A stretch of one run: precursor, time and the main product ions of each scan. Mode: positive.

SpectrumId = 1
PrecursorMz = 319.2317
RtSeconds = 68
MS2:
134.9738 / 0.140
147.0073 / 0.099
149.9759 / 0.108
162.9734 / 1.000
167.0135 / 0.080
180.9829 / 0.490
181.9885 / 0.165
197.9814 / 0.079
200.9921 / 0.083
210.9720 / 0.088
240.9855 / 0.581
242.9805 / 0.088
258.9955 / 0.121
267.0846 / 0.096

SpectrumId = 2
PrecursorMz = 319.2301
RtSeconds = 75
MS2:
95.9709 / 0.062
162.9731 / 1.000
163.1520 / 0.058
164.9702 / 0.112
172.9870 / 0.068
180.9839 / 0.302
181.9860 / 0.065
200.9928 / 0.063
203.9989 / 0.116
240.9855 / 0.801
242.9793 / 0.130
258.9929 / 0.067
317.1455 / 0.063
319.2295 / 0.058

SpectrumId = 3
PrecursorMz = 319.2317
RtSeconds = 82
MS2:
88.0422 / 0.070
146.0097 / 0.072
162.9722 / 1.000
163.9725 / 0.193
179.9720 / 0.080
180.9812 / 0.304
182.9857 / 0.091
198.9933 / 0.098
215.9089 / 0.073
240.9854 / 0.592
241.9965 / 0.104
242.9862 / 0.111
259.0006 / 0.070
260.9869 / 0.082

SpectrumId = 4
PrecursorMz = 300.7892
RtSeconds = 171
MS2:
95.0451 / 0.581
111.0426 / 0.648
140.1419 / 1.000
167.0803 / 0.524
171.1282 / 0.676
202.0063 / 0.552
223.0912 / 0.952
229.0683 / 0.543
235.1692 / 0.743
237.0807 / 0.524
239.2369 / 0.514
249.1328 / 0.571
263.7260 / 0.524
299.0858 / 0.943

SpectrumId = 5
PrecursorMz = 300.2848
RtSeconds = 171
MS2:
140.1449 / 0.804
144.1114 / 0.461
205.0702 / 0.617
220.0526 / 0.578
223.0943 / 0.476
229.9217 / 0.508
235.1663 / 0.796
236.1791 / 0.508
252.1990 / 0.453
257.2469 / 1.000
277.9497 / 0.500
280.2382 / 0.476
282.0962 / 0.484
291.1058 / 0.468

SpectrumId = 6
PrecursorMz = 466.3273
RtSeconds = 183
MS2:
209.1312 / 0.176
213.1591 / 0.116
223.0924 / 0.105
293.2281 / 0.121
319.2395 / 0.160
337.2517 / 0.260
338.2546 / 0.150
412.2848 / 1.000
413.2883 / 0.424
414.2932 / 0.156
430.2957 / 0.527
431.2970 / 0.301
448.3046 / 0.119
463.1828 / 0.129

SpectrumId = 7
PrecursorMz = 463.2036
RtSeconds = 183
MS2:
105.0641 / 0.098
185.1320 / 0.162
199.1460 / 0.138
209.1327 / 0.163
227.1761 / 0.123
243.1701 / 0.110
293.2265 / 0.107
319.2392 / 0.137
337.2523 / 0.218
412.2837 / 1.000
413.2859 / 0.189
430.2944 / 0.863
448.3029 / 0.181
461.2285 / 0.119

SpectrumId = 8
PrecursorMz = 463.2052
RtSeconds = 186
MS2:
109.1027 / 0.077
119.0845 / 0.124
157.1007 / 0.087
199.1494 / 0.104
209.1338 / 0.104
211.1483 / 0.092
215.1820 / 0.079
227.1743 / 0.078
319.2380 / 0.125
337.2534 / 0.275
412.2837 / 1.000
413.2945 / 0.148
430.2910 / 0.747
449.3036 / 0.087

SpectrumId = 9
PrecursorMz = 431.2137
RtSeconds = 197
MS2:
162.9715 / 0.526
199.0721 / 0.707
227.0364 / 0.483
245.0063 / 0.543
247.1325 / 0.586
249.1066 / 0.474
273.1490 / 0.474
291.1191 / 0.578
309.9070 / 0.552
345.1877 / 0.491
385.1559 / 1.000
386.1699 / 0.526
387.1845 / 0.603
429.1837 / 0.629

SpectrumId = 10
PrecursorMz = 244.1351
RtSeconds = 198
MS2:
128.9043 / 0.048
132.0279 / 0.074
142.0164 / 0.053
164.9671 / 0.065
175.0006 / 0.055
190.0748 / 0.072
199.0834 / 0.065
203.1032 / 1.000
204.1099 / 0.110
205.1092 / 0.068
212.0312 / 0.053
214.9684 / 0.050
221.1122 / 0.127
242.0309 / 0.072

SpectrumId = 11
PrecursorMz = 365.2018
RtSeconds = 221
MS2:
132.8823 / 0.922
159.0947 / 0.750
171.1099 / 0.859
214.9218 / 0.969
219.0526 / 1.000
229.0892 / 0.969
265.0975 / 0.875
271.0970 / 0.766
288.1418 / 0.766
301.1343 / 0.906
315.8495 / 0.828
331.0977 / 0.750
340.1108 / 0.828
341.8529 / 0.766

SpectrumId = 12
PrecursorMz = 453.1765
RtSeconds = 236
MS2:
122.0671 / 0.641
167.0033 / 0.543
209.0771 / 0.576
235.0871 / 0.587
265.0979 / 0.859
313.2133 / 0.576
342.1884 / 0.609
345.1328 / 0.554
369.2348 / 0.554
373.1753 / 0.543
384.3969 / 0.750
389.8872 / 0.761
391.4766 / 0.707
451.2257 / 1.000

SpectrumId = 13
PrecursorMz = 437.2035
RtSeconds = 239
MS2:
159.0795 / 0.533
178.0945 / 0.523
210.1197 / 0.523
229.1132 / 0.533
266.0768 / 0.570
295.1125 / 0.551
303.1606 / 0.589
323.1064 / 0.533
350.4285 / 0.542
351.6778 / 0.598
380.1466 / 0.533
390.1929 / 0.682
391.2119 / 0.551
435.2332 / 1.000

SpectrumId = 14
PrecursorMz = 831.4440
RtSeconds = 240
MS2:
393.4708 / 0.070
408.8656 / 0.069
413.0092 / 0.082
414.2762 / 0.084
417.2311 / 0.148
419.1639 / 0.085
437.1929 / 1.000
438.1946 / 0.292
439.2062 / 0.075
626.7650 / 0.079
650.7379 / 0.073
679.6987 / 0.073
701.3875 / 0.079
807.0343 / 0.073

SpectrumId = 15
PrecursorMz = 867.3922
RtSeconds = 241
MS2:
261.0524 / 0.060
349.0959 / 0.063
414.8882 / 0.072
437.1851 / 0.102
453.1645 / 1.000
453.2648 / 0.059
454.1660 / 0.294
455.1712 / 0.063
512.2111 / 0.057
529.2604 / 0.055
595.9852 / 0.059
648.1815 / 0.060
682.9248 / 0.064
779.4556 / 0.063

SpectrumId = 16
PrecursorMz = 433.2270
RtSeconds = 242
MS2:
189.0964 / 0.600
196.1037 / 0.530
212.2080 / 0.550
219.1003 / 0.590
223.0950 / 0.550
241.1121 / 0.550
261.1393 / 0.540
268.0904 / 0.560
288.1417 / 0.710
296.9482 / 0.600
368.9955 / 0.590
387.1795 / 1.000
415.2046 / 0.820
431.2000 / 0.740

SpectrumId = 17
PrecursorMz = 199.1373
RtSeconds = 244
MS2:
111.0411 / 0.112
111.0771 / 0.103
121.0616 / 0.161
131.0835 / 0.240
134.9753 / 0.147
149.0949 / 0.584
156.9580 / 0.107
160.0439 / 0.127
167.1044 / 0.312
169.0712 / 0.116
174.9726 / 0.110
178.0773 / 0.121
181.1209 / 1.000
182.1235 / 0.199

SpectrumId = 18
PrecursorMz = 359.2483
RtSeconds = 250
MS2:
123.0827 / 0.409
133.0636 / 0.364
155.0885 / 0.416
162.9753 / 0.565
194.9238 / 0.357
207.0843 / 0.357
223.1486 / 0.370
244.1348 / 0.364
245.1092 / 0.539
249.1865 / 0.390
259.1288 / 1.000
321.1008 / 0.370
337.2042 / 0.377
357.2614 / 0.624

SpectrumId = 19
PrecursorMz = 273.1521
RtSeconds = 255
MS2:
131.0849 / 0.366
135.0406 / 0.320
149.0969 / 0.314
155.0808 / 0.372
157.1011 / 0.372
176.1211 / 0.308
181.1266 / 0.337
191.1425 / 0.436
199.9968 / 0.360
208.0934 / 0.372
223.9159 / 0.320
225.1164 / 0.308
235.1268 / 1.000
249.0790 / 0.320

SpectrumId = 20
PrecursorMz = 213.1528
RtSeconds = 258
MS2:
97.0601 / 0.081
107.0827 / 0.137
111.0425 / 0.295
125.0593 / 0.234
127.0737 / 0.092
135.0753 / 0.110
135.1154 / 0.099
137.1307 / 0.079
139.0750 / 0.119
153.1267 / 0.075
163.1116 / 0.211
181.1207 / 1.000
182.1237 / 0.103
195.1365 / 0.336

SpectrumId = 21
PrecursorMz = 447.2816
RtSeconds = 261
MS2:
179.0653 / 0.064
223.0625 / 0.060
227.0755 / 0.054
233.0771 / 0.052
235.1288 / 1.000
236.1309 / 0.173
237.1364 / 0.053
253.1393 / 0.121
295.0378 / 0.053
305.1360 / 0.051
310.1350 / 0.057
372.8329 / 0.057
388.9050 / 0.051
407.2058 / 0.064

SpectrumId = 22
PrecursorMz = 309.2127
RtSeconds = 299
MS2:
105.0701 / 0.054
123.0429 / 0.223
126.0415 / 0.055
137.0576 / 0.143
145.0974 / 0.056
161.0926 / 0.130
179.1055 / 0.100
217.1580 / 0.127
235.1664 / 0.283
261.0366 / 0.068
263.1634 / 1.000
264.1692 / 0.112
266.1908 / 0.056
281.1773 / 0.082

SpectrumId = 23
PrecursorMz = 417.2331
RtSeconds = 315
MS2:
253.1857 / 0.447
263.1275 / 0.367
315.1529 / 0.353
329.1323 / 1.000
331.2143 / 0.387
340.8892 / 0.387
345.9533 / 0.427
369.1483 / 0.373
371.2813 / 0.394
373.1321 / 0.373
381.8987 / 0.474
382.2489 / 0.380
394.7589 / 0.460
415.2069 / 0.620

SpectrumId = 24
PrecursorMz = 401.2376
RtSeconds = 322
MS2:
101.9498 / 0.337
135.0063 / 0.370
160.1183 / 0.337
178.0988 / 0.630
257.1219 / 0.403
259.1281 / 0.481
274.1536 / 0.337
291.1518 / 0.354
343.1906 / 0.464
355.1860 / 1.000
357.1979 / 0.370
357.2318 / 0.387
383.2169 / 0.398
399.2136 / 1.000

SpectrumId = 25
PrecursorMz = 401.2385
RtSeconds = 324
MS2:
149.0583 / 0.277
169.1112 / 0.286
185.0135 / 0.268
219.1052 / 0.409
229.1213 / 0.446
245.1436 / 0.277
257.1123 / 0.341
257.1506 / 0.355
268.8701 / 0.305
273.1459 / 0.305
331.9315 / 0.255
355.1872 / 0.809
364.8479 / 0.259
399.2148 / 1.000

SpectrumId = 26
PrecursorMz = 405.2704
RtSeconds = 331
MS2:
143.0857 / 0.432
179.0868 / 0.397
195.0990 / 0.333
203.9117 / 0.369
257.2239 / 0.333
291.1226 / 0.347
291.1939 / 0.340
299.3127 / 0.347
323.2232 / 0.532
343.2266 / 0.390
356.2201 / 0.411
357.1937 / 0.354
365.9510 / 0.390
403.2448 / 1.000

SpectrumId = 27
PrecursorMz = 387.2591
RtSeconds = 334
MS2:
189.1629 / 0.410
218.9408 / 0.458
230.8883 / 0.424
260.1723 / 0.424
319.1531 / 0.389
335.3632 / 0.389
336.3188 / 0.437
359.3372 / 0.396
367.2810 / 0.389
369.2213 / 0.410
376.1450 / 0.424
385.1926 / 0.597
385.2304 / 0.889
385.2657 / 1.000

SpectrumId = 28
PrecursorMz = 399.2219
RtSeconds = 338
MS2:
135.0847 / 0.421
178.1027 / 0.396
219.0969 / 0.390
227.1024 / 0.451
263.1019 / 0.396
267.1359 / 1.000
271.1298 / 0.354
272.1349 / 0.360
275.1275 / 0.482
325.1792 / 0.421
369.9406 / 0.427
380.8069 / 0.378
383.2239 / 0.457
384.2676 / 0.360

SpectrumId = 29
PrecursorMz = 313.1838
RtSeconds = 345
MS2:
177.0974 / 0.709
191.0364 / 0.531
215.8945 / 0.729
228.1563 / 0.552
235.1233 / 0.521
237.1235 / 0.531
246.9417 / 0.500
259.1715 / 0.490
263.0598 / 0.521
271.1625 / 0.469
294.2074 / 0.500
295.1640 / 0.927
299.1886 / 1.000
311.1731 / 0.479

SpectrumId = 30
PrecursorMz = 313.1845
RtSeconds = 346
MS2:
116.0473 / 0.880
128.1191 / 0.955
129.0738 / 0.716
182.1172 / 0.746
189.0964 / 0.985
217.1215 / 0.761
235.1476 / 1.000
239.2367 / 0.716
247.0948 / 0.985
249.1075 / 0.716
275.1591 / 0.776
277.9294 / 0.821
281.8953 / 0.791
311.1812 / 0.716

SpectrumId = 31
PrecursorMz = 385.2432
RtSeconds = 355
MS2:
143.0690 / 0.189
157.1001 / 0.189
158.8914 / 0.189
178.9723 / 0.231
194.1077 / 0.214
209.1343 / 0.199
235.1266 / 0.221
283.2236 / 0.196
289.1788 / 0.174
320.8852 / 0.249
327.9184 / 0.174
383.1513 / 0.178
383.2183 / 1.000
383.2732 / 0.285

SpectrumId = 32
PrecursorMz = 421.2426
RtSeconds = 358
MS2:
179.0682 / 0.377
198.9683 / 0.493
214.0969 / 0.397
241.0134 / 0.377
286.1521 / 0.411
291.1023 / 0.390
321.1458 / 0.534
332.3485 / 0.397
342.8621 / 0.418
379.1620 / 0.473
400.2252 / 0.445
418.2285 / 0.418
419.2388 / 1.000
419.2662 / 0.507

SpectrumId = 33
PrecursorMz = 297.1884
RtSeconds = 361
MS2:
117.0660 / 0.562
132.0898 / 0.438
158.9593 / 0.457
162.1014 / 0.486
214.9062 / 0.457
218.9675 / 0.467
225.0467 / 0.562
250.8922 / 0.429
255.0673 / 0.457
257.1539 / 0.457
257.2490 / 0.753
258.2754 / 1.000
275.2552 / 0.486
279.1389 / 0.505

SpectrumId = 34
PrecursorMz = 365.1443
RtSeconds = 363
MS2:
137.0652 / 0.376
159.1148 / 1.000
168.1084 / 0.443
175.1560 / 0.409
215.1404 / 0.363
227.9551 / 0.376
235.1417 / 0.376
251.1601 / 0.363
264.1360 / 0.363
271.2085 / 0.363
275.1990 / 0.369
285.2774 / 0.382
321.3740 / 0.409
363.2461 / 0.450

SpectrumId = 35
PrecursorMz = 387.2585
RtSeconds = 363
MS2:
134.0758 / 0.169
149.0316 / 0.169
173.0289 / 0.145
173.1284 / 0.133
241.1803 / 0.136
247.0951 / 0.136
269.2520 / 0.163
272.1336 / 0.154
273.9359 / 0.145
288.1588 / 0.133
347.9037 / 0.128
371.2127 / 0.148
377.2306 / 0.178
385.2307 / 1.000

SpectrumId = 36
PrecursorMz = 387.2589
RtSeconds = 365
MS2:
109.0965 / 0.163
117.0660 / 0.166
159.1249 / 0.160
173.0997 / 0.172
193.0841 / 0.264
202.0120 / 0.166
292.9356 / 0.172
317.0784 / 0.178
323.2178 / 0.160
324.8839 / 0.160
349.1758 / 0.208
359.8658 / 0.163
368.8736 / 0.154
385.2332 / 1.000

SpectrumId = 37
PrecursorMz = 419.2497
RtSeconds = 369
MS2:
179.0634 / 0.204
217.1158 / 0.125
219.0981 / 1.000
223.0913 / 0.125
247.1298 / 0.231
273.1441 / 0.409
281.8654 / 0.100
287.1658 / 0.184
354.9404 / 0.099
383.2107 / 0.116
401.2397 / 0.096
403.2434 / 0.149
417.2429 / 0.163
417.2532 / 0.142

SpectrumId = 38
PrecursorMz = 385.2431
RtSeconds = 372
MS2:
153.0922 / 1.000
171.1178 / 0.565
194.1605 / 0.612
196.1066 / 0.671
197.1309 / 0.577
236.8999 / 0.588
246.1230 / 0.553
249.1517 / 0.671
254.8704 / 0.577
275.1560 / 0.635
289.1766 / 0.624
322.2094 / 0.624
368.3995 / 0.565
383.2184 / 0.941

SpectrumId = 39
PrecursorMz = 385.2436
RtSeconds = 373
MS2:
133.0636 / 0.233
135.0801 / 0.228
158.9642 / 0.241
163.0859 / 0.254
173.1309 / 0.211
197.9560 / 0.237
233.1924 / 0.207
275.1889 / 0.228
322.6918 / 0.241
346.8759 / 0.203
357.0093 / 0.241
358.3757 / 0.285
359.9901 / 0.237
383.2169 / 1.000

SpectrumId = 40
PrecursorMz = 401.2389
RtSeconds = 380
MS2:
167.0655 / 0.761
178.0948 / 0.645
191.0999 / 0.852
219.1001 / 1.000
259.1312 / 0.810
271.1664 / 0.769
275.1256 / 0.761
285.1451 / 0.546
313.1305 / 0.703
314.1423 / 0.570
315.1493 / 0.959
355.1904 / 0.620
373.3712 / 0.537
386.2448 / 0.686

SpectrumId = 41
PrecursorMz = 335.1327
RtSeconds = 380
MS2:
186.0654 / 0.803
212.0662 / 0.710
213.1748 / 0.671
218.1024 / 0.750
236.2021 / 0.829
242.0280 / 0.632
243.1657 / 0.724
258.1826 / 0.803
258.2950 / 0.737
279.2154 / 0.671
310.9066 / 0.684
316.8729 / 0.658
332.3415 / 1.000
333.2383 / 0.803

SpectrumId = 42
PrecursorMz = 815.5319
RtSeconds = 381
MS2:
233.1154 / 0.754
282.1464 / 0.710
314.8694 / 0.739
315.0545 / 0.696
327.1623 / 0.812
335.2177 / 0.725
374.2485 / 0.739
401.2356 / 0.739
418.1994 / 0.841
427.2058 / 0.797
654.8071 / 1.000
675.2704 / 0.754
712.7619 / 0.710
746.7180 / 0.899

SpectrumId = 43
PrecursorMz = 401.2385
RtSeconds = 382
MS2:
131.0851 / 0.248
165.0925 / 0.352
180.0724 / 0.330
207.0976 / 0.248
219.0986 / 1.000
271.1638 / 0.333
274.1584 / 0.315
275.1269 / 0.581
293.0548 / 0.244
301.1434 / 0.482
313.1405 / 0.300
386.2336 / 0.359
399.2116 / 0.611
399.2903 / 0.304

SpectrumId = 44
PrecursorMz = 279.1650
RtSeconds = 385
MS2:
72.9771 / 0.066
121.0279 / 0.044
131.0827 / 0.046
145.0422 / 0.053
145.0949 / 0.046
149.0226 / 1.000
150.0256 / 0.150
151.0297 / 0.045
161.0573 / 0.061
198.9597 / 0.048
205.0853 / 0.116
241.1430 / 0.054
241.9441 / 0.047
277.1794 / 0.042

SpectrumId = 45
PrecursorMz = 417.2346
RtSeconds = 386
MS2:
152.0793 / 0.288
179.0659 / 0.367
215.1013 / 0.534
216.1081 / 0.230
218.1263 / 0.230
219.0965 / 0.297
233.1156 / 0.402
235.0940 / 0.236
247.1287 / 0.492
259.1290 / 0.556
331.1497 / 0.293
371.1822 / 1.000
372.1832 / 0.268
385.2340 / 0.264

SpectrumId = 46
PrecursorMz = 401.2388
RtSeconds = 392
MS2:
170.0544 / 0.332
207.1013 / 0.493
219.0958 / 0.777
269.0688 / 0.341
276.1273 / 0.365
286.3168 / 0.299
287.1299 / 0.569
303.1502 / 0.341
313.1387 / 0.545
328.9607 / 0.299
383.2126 / 0.318
385.2452 / 0.441
399.2126 / 1.000
399.2543 / 0.488

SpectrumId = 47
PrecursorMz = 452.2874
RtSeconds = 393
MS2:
165.0514 / 0.611
216.1138 / 0.736
221.1105 / 0.653
221.1372 / 0.694
224.9150 / 0.708
249.0823 / 0.708
280.1836 / 0.639
342.0919 / 0.722
359.2540 / 0.681
372.8878 / 0.694
383.2107 / 0.778
430.1722 / 0.708
434.2696 / 0.722
435.2593 / 1.000

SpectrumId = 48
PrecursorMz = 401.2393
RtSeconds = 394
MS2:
167.0722 / 0.181
178.0983 / 0.153
199.1030 / 0.167
203.1393 / 0.167
219.0994 / 0.290
269.1546 / 0.395
276.8953 / 0.192
283.2651 / 0.195
284.2562 / 0.159
291.1294 / 0.164
331.2680 / 0.156
386.2376 / 0.203
399.2097 / 1.000
399.3120 / 0.370

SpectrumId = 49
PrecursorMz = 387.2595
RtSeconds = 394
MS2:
149.0461 / 0.228
177.0762 / 0.207
241.9256 / 0.198
248.0627 / 0.194
259.0947 / 0.250
274.1532 / 0.228
280.8871 / 0.198
283.1165 / 0.250
297.1781 / 0.198
299.0579 / 0.203
318.8882 / 0.207
325.2030 / 0.203
372.8749 / 0.215
385.2358 / 1.000

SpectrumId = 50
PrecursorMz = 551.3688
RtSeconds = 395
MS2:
131.0919 / 0.762
155.0662 / 0.725
156.0716 / 0.600
168.1703 / 0.675
171.0594 / 0.725
188.0797 / 0.750
194.0107 / 0.713
209.0826 / 0.600
287.1542 / 0.762
288.1486 / 0.637
412.2778 / 0.637
425.2095 / 1.000
449.7930 / 0.850
548.4102 / 0.650

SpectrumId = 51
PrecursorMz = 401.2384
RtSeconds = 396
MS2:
180.0726 / 0.250
205.0818 / 0.250
219.0981 / 0.459
227.1376 / 0.180
228.1511 / 0.162
247.0934 / 0.314
249.1112 / 0.206
269.1504 / 1.000
301.1415 / 0.198
315.1642 / 0.183
327.1889 / 0.291
345.3880 / 0.201
383.2156 / 0.227
399.2159 / 0.678

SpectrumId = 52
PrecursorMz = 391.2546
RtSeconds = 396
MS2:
133.0730 / 0.515
149.0391 / 0.505
161.0894 / 0.464
169.1010 / 0.464
215.1586 / 0.475
219.1385 / 0.576
329.2034 / 0.535
349.1712 / 0.616
372.1226 / 0.576
374.2411 / 0.818
377.2585 / 0.596
388.2539 / 0.576
389.2303 / 0.858
389.2682 / 1.000

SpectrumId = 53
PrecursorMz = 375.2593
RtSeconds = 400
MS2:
97.0658 / 0.697
113.0607 / 0.818
115.0396 / 0.646
131.0858 / 0.626
134.0663 / 0.586
137.0608 / 0.636
177.0945 / 0.616
179.1452 / 0.586
182.1116 / 0.616
216.7783 / 0.697
233.1526 / 1.000
297.1869 / 0.798
301.1538 / 0.667
316.2030 / 0.646

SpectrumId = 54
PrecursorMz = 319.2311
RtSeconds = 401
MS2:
129.0722 / 0.969
145.0615 / 0.734
159.1174 / 0.734
198.9375 / 0.765
202.0120 / 0.734
231.1395 / 0.984
239.1138 / 0.938
247.0388 / 0.750
252.1326 / 0.828
259.1797 / 0.781
273.0998 / 1.000
284.1725 / 0.797
297.1783 / 0.860
300.8988 / 0.922

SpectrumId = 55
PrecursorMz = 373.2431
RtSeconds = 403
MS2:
158.0298 / 0.324
161.0591 / 0.324
170.1119 / 0.284
177.0473 / 0.324
217.1014 / 0.432
218.1114 / 0.392
249.1206 / 0.277
249.1457 / 0.264
302.8911 / 0.284
335.1013 / 0.365
343.0247 / 0.277
356.2769 / 0.290
371.1675 / 0.493
371.2192 / 1.000

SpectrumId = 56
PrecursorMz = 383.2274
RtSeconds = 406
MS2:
105.0681 / 0.531
165.0823 / 0.594
167.0624 / 0.625
195.0797 / 0.542
219.1089 / 0.604
229.1167 / 0.677
229.2010 / 0.552
257.1380 / 0.552
299.3164 / 0.677
301.1787 / 0.531
319.2263 / 0.552
362.8966 / 0.604
373.2790 / 0.635
381.2100 / 1.000

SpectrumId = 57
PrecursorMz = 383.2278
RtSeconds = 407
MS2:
129.0693 / 0.806
155.0860 / 0.758
159.0445 / 0.774
167.0700 / 0.871
202.0458 / 1.000
222.9761 / 0.919
271.1756 / 0.790
317.1987 / 0.709
319.9198 / 0.790
324.3290 / 0.838
325.3178 / 0.871
341.1835 / 0.983
377.2072 / 0.709
381.2083 / 0.790

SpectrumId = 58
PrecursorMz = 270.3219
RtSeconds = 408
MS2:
135.0523 / 0.587
140.1158 / 0.573
159.1324 / 0.827
174.9848 / 0.547
191.1768 / 0.507
193.0444 / 0.627
196.0871 / 0.733
197.0219 / 0.760
199.1423 / 0.560
201.0032 / 0.640
208.0966 / 1.000
223.1634 / 0.493
227.1294 / 0.800
245.1372 / 0.800

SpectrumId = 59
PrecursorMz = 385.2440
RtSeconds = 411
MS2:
235.1175 / 0.051
271.3185 / 0.045
275.9161 / 0.054
310.1912 / 0.054
355.1506 / 0.051
369.1846 / 0.041
382.8685 / 0.041
383.2206 / 1.000

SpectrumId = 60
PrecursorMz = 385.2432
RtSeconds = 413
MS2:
189.1624 / 0.055
203.1423 / 0.055
229.1166 / 0.064
260.2078 / 0.062
270.3168 / 0.106
307.9203 / 0.078
309.1929 / 0.063
318.2527 / 0.069
321.0068 / 0.072
321.2707 / 0.062
341.1985 / 0.065
366.2103 / 0.058
383.2199 / 1.000
383.3243 / 0.065

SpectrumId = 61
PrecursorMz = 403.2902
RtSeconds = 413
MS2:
178.0975 / 0.473
183.1153 / 0.279
218.1301 / 0.219
220.1028 / 0.232
247.1018 / 0.270
271.0874 / 0.245
276.1674 / 0.236
315.1573 / 0.308
343.2309 / 0.236
355.8749 / 0.253
371.0059 / 0.232
383.2152 / 0.224
401.2322 / 1.000
401.2661 / 0.760

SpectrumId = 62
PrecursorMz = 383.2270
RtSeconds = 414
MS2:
115.0355 / 0.645
130.0708 / 0.622
165.0669 / 0.611
177.0905 / 0.600
207.0673 / 0.733
213.0994 / 0.911
314.8814 / 0.611
317.2429 / 1.000
318.9916 / 0.700
321.3849 / 0.645
339.1752 / 0.667
339.2495 / 0.678
364.7339 / 0.822
381.2958 / 0.822

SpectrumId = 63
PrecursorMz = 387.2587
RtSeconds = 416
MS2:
103.9714 / 0.220
172.1060 / 0.261
175.0824 / 0.224
192.0917 / 0.212
252.0663 / 0.196
280.1807 / 0.204
292.9016 / 0.200
297.8959 / 0.269
348.8028 / 0.257
355.3419 / 0.228
369.1795 / 0.228
385.1776 / 0.388
385.2350 / 1.000
385.2905 / 0.808

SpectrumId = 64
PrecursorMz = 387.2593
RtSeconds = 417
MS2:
161.1321 / 0.190
187.1501 / 0.203
272.1401 / 0.213
275.9258 / 0.174
288.1452 / 0.246
296.1463 / 0.180
299.1887 / 0.200
309.1332 / 0.259
310.6748 / 0.161
337.9853 / 0.206
355.7695 / 0.213
367.2200 / 0.180
385.2343 / 1.000
385.2910 / 0.757

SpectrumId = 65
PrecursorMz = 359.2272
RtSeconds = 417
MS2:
114.0981 / 0.719
117.0681 / 0.747
128.0673 / 0.958
144.0850 / 0.831
146.0676 / 0.747
213.1572 / 0.719
233.1510 / 0.789
246.1136 / 0.916
261.1459 / 0.845
264.9841 / 0.831
272.1696 / 1.000
273.1819 / 0.705
313.1877 / 0.747
315.1885 / 0.747

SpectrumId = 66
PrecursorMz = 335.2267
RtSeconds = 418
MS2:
105.0721 / 0.090
107.0501 / 0.077
123.0430 / 0.088
137.0605 / 0.072
167.0674 / 0.075
196.0704 / 0.077
234.1571 / 1.000
235.1277 / 0.142
235.1633 / 0.239
249.1464 / 0.104
275.1608 / 0.105
291.1931 / 0.091
315.1885 / 0.080
333.2583 / 0.079

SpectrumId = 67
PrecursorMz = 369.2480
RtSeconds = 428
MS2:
125.0537 / 0.840
147.0798 / 0.840
163.0709 / 0.826
218.9175 / 0.855
235.1542 / 0.797
245.1146 / 0.783
258.1764 / 0.840
267.1532 / 0.942
286.1659 / 0.840
306.8841 / 0.710
311.1982 / 0.768
321.1211 / 0.681
336.3084 / 1.000
354.3801 / 0.826

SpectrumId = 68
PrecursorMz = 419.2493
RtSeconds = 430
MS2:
203.0774 / 0.079
247.1278 / 0.106
261.1079 / 0.092
266.1037 / 0.074
289.1709 / 0.070
331.1514 / 1.000
332.1561 / 0.128
333.1556 / 0.116
342.1960 / 0.074
350.8859 / 0.112
396.4861 / 0.070
401.2292 / 0.133
417.2168 / 0.084
417.2590 / 0.084

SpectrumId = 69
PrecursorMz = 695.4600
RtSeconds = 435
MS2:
105.0701 / 0.078
158.9617 / 0.125
241.0690 / 0.078
313.1809 / 0.077
317.2032 / 0.142
359.2184 / 1.000
360.2215 / 0.137
361.2981 / 0.081
369.8373 / 0.080
387.2455 / 0.100
388.2575 / 0.078
493.8434 / 0.077
586.3607 / 0.080
693.4813 / 0.099

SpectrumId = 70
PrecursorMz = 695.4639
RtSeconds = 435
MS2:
220.9540 / 0.079
257.1411 / 0.082
307.1246 / 0.091
311.2788 / 0.093
317.2043 / 0.172
318.2121 / 0.094
357.2692 / 0.082
359.1414 / 0.099
359.2183 / 1.000
360.2198 / 0.187
379.2436 / 0.080
430.9617 / 0.079
463.2524 / 0.079
573.2394 / 0.083

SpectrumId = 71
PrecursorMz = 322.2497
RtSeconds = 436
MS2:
161.1045 / 0.627
171.1179 / 0.661
189.1295 / 1.000
209.1288 / 0.644
223.1131 / 0.728
228.1836 / 0.864
245.0782 / 0.728
297.0309 / 0.644
320.2315 / 0.712

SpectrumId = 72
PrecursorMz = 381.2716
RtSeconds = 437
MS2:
97.0639 / 0.664
133.0980 / 0.544
135.0802 / 0.673
138.0664 / 0.594
145.1049 / 0.555
150.1343 / 0.574
172.0903 / 0.703
176.0264 / 0.624
177.1664 / 0.555
187.1093 / 1.000
200.1492 / 0.594
317.0535 / 0.544
329.2427 / 0.544
379.1793 / 0.564

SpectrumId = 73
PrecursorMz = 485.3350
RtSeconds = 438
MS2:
217.1180 / 0.132
231.1303 / 0.148
285.1811 / 1.000
286.1842 / 0.331
343.2280 / 0.137
383.2586 / 0.132
435.2845 / 0.165
449.2944 / 0.141
451.3154 / 0.249
452.3163 / 0.145
453.2965 / 0.562
454.2972 / 0.185
467.3149 / 0.168
483.3098 / 0.148

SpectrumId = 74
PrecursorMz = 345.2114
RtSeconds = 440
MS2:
157.1003 / 0.761
173.0918 / 0.803
175.1508 / 0.789
179.1029 / 0.691
193.1026 / 0.719
201.1219 / 0.789
213.1225 / 0.705
241.1216 / 0.803
263.1699 / 0.930
294.8122 / 0.676
299.1958 / 0.817
301.2166 / 1.000
329.2464 / 0.662
343.2567 / 0.662

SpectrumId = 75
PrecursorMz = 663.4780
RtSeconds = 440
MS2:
121.1013 / 0.071
277.1738 / 0.073
280.0274 / 0.061
287.1699 / 0.068
317.2135 / 0.070
319.2191 / 0.083
345.2029 / 1.000
345.2841 / 0.081
346.2033 / 0.145
347.2115 / 0.068
369.2373 / 0.085
370.2357 / 0.105
401.2356 / 0.062
618.1457 / 0.061

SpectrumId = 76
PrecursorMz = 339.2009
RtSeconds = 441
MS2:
110.1050 / 0.566
137.0562 / 1.000
148.1146 / 0.519
175.1271 / 0.481
179.0896 / 0.575
209.1374 / 0.509
212.1357 / 0.528
229.1979 / 0.481
270.0397 / 0.519
273.1821 / 0.481
277.1819 / 0.896
293.2080 / 0.764
323.2286 / 0.547
337.1152 / 0.500

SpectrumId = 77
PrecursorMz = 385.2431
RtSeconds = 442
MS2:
161.0968 / 0.091
177.0854 / 0.154
244.1436 / 0.088
257.1486 / 0.608
258.1540 / 0.218
259.1556 / 0.072
261.1436 / 0.178
285.1866 / 0.071
297.1816 / 0.198
298.1898 / 1.000
299.1910 / 0.137
315.1896 / 0.176
339.1916 / 0.072
383.2171 / 0.189

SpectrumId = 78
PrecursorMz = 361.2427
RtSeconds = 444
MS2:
93.0647 / 0.353
130.9826 / 0.433
133.0659 / 0.373
161.0918 / 0.367
169.0983 / 0.600
171.1179 / 0.360
219.1383 / 0.373
225.1512 / 0.347
226.9484 / 0.373
297.1818 / 0.420
299.1879 / 0.353
345.2419 / 0.360
349.1709 / 0.353
359.2201 / 1.000

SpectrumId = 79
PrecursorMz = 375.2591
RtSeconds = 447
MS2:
109.1027 / 0.523
121.1064 / 0.493
133.1027 / 0.500
139.1140 / 0.493
145.1034 / 0.644
167.1086 / 0.477
192.1012 / 0.538
203.1442 / 0.485
209.0970 / 0.470
333.2389 / 1.000
336.2058 / 0.712
343.1594 / 0.887
351.2946 / 0.485
373.2309 / 0.705

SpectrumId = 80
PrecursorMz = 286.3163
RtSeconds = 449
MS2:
127.1458 / 0.362
129.0628 / 0.425
156.0967 / 0.520
157.0780 / 0.457
165.0953 / 0.528
187.0661 / 0.480
207.1510 / 0.449
213.1605 / 0.346
221.1259 / 0.386
223.1490 / 0.354
227.1808 / 0.362
231.1428 / 0.480
282.1901 / 0.362
284.3350 / 1.000

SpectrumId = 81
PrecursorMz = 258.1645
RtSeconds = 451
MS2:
73.0776 / 0.525
91.0501 / 0.594
109.0986 / 0.554
129.0446 / 0.703
135.0132 / 0.545
147.0556 / 0.802
159.1161 / 0.901
169.0983 / 0.535
175.1483 / 0.545
181.1036 / 0.604
213.0790 / 0.545
217.1152 / 1.000
220.2239 / 0.663
227.1416 / 0.654

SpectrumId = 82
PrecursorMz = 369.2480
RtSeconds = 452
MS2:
105.1109 / 0.068
129.0717 / 0.059
139.0295 / 0.057
188.9133 / 0.059
200.0986 / 0.055
227.0695 / 0.055
228.1385 / 0.060
252.1610 / 0.063
271.1758 / 0.060
275.1132 / 0.054
329.1669 / 0.057
337.3857 / 0.064
342.2396 / 0.076
367.2230 / 1.000

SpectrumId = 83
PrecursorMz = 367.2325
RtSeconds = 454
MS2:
113.0144 / 0.768
139.0366 / 0.812
144.0923 / 1.000
145.0999 / 0.870
160.1157 / 0.870
171.1101 / 0.826
187.1475 / 0.826
209.1000 / 0.942
211.0616 / 0.768
222.1657 / 0.826
312.1783 / 0.754
319.2476 / 0.754
327.2271 / 0.754
340.2213 / 0.797

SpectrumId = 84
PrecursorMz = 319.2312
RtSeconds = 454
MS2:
129.0694 / 0.371
131.0852 / 0.764
147.0749 / 0.414
149.0970 / 0.378
183.1239 / 0.400
218.1642 / 0.371
219.1796 / 0.450
246.1263 / 0.457
257.1891 / 0.493
275.0307 / 0.514
276.1938 / 0.400
288.0509 / 0.471
303.2382 / 0.407
317.2071 / 1.000

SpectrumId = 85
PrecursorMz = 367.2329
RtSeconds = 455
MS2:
109.0030 / 0.872
130.0754 / 0.786
131.0858 / 0.843
138.0551 / 1.000
145.0998 / 0.800
146.0894 / 0.771
150.1369 / 0.814
167.0805 / 0.757
254.1372 / 0.900
298.1778 / 0.872
317.7133 / 0.771
319.0913 / 0.928
349.0893 / 0.800
363.6782 / 0.928

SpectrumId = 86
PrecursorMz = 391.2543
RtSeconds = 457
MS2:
138.0527 / 0.712
187.1449 / 1.000
245.0596 / 0.697
271.0154 / 0.788
279.2121 / 0.803
281.9392 / 0.773
299.1649 / 0.727
311.1630 / 0.742
312.1644 / 0.788
343.1462 / 0.712
365.2360 / 0.697
388.2412 / 0.985
389.1879 / 1.000
389.2544 / 0.727

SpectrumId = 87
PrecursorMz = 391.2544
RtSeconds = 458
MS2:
105.0700 / 0.388
125.0624 / 0.388
196.0898 / 0.395
233.1437 / 0.653
237.1602 / 0.436
255.8563 / 0.408
262.1708 / 0.429
312.2519 / 0.408
316.1892 / 0.388
319.0944 / 0.374
324.6827 / 0.408
388.2477 / 0.592
389.2225 / 0.544
389.2617 / 1.000

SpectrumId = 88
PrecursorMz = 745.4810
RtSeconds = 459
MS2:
219.0977 / 0.051
247.1308 / 0.065
299.1575 / 0.070
339.1901 / 0.181
356.1929 / 0.068
368.2262 / 0.066
383.2206 / 0.046
385.2334 / 1.000
386.2352 / 0.351

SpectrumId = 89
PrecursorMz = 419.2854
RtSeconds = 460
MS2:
138.9850 / 0.264
169.0130 / 0.377
195.0269 / 0.221
205.1187 / 0.234
209.0253 / 0.242
223.0478 / 0.307
247.1286 / 0.394
301.1615 / 0.277
362.8929 / 0.221
379.2437 / 0.225
381.2425 / 0.247
399.1693 / 0.225
412.7189 / 0.229
417.2605 / 1.000

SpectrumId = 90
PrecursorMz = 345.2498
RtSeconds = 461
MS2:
121.1010 / 0.270
131.0850 / 0.425
155.1071 / 0.279
169.1004 / 0.236
171.1158 / 0.290
173.1307 / 0.230
187.1487 / 0.275
201.1604 / 0.228
209.1328 / 0.321
239.1752 / 0.225
281.1890 / 0.377
299.1994 / 0.677
327.2310 / 0.855
343.2231 / 1.000

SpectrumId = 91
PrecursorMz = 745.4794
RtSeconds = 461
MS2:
179.0660 / 0.243
219.0991 / 0.053
299.1599 / 0.055
339.1957 / 0.055
385.2343 / 1.000
386.2373 / 0.273
387.2400 / 0.064

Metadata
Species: Cyanobacteria
Mass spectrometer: maXis
Preparation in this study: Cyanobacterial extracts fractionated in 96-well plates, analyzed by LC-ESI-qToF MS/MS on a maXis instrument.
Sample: method: LC-ESI-qToF MS/MS, maXis
Title: Cyanobacteria
